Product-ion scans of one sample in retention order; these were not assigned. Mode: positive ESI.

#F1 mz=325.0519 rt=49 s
Top | 59.061
Mid | 60.056	80.949

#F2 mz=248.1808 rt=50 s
Top | 80.949	248.181
High | 131.138	129.132	130.142
Mid | 127.125	126.128	128.135

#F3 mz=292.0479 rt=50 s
Top | 292.048
Mid | 82.946	80.949
Low | 274.018

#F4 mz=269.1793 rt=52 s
Top | 115.022
High | 160.043	59.061
Mid | 87.027	143.017	92.017	252.036	80.949	85.011	251.053

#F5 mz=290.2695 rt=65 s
Top | 290.267	88.113
High | 242.248	102.128	88.076	134.097	220.207
Mid | 89.116	122.081	57.071	178.159
Low | 56.050	74.061	170.122

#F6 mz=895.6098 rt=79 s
Top | 895.611	102.128

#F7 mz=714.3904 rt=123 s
Top | 669.333	181.026
High | 369.183	83.050	313.120	613.273	189.032	557.208	714.385	227.046	670.337
Mid | 283.109	57.071	147.117

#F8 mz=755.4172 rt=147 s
Top | 59.061
High | 88.113
Mid | 755.421

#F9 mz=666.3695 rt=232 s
Top | 621.311
High | 223.052	622.316	509.187
Mid | 57.071	433.154	147.117	279.115	666.371	453.123	565.249	271.206	215.144	83.050	244.998	241.062

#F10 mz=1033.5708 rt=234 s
Top | 643.292	413.267
High | 644.296
Mid | 414.270

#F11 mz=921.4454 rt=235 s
Top | 643.292
High | 301.142
Mid | 644.299

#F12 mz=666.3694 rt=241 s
Top | 621.312
High | 223.052
Mid | 622.322	57.071	287.751	244.996	109.048

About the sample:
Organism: Homo sapiens
Run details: method: positive mode (ESI+); extract: chloroform/methanol (2:1); material: plasma
Study: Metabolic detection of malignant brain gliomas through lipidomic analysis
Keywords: Malignant brain gliomas, Lipidomics
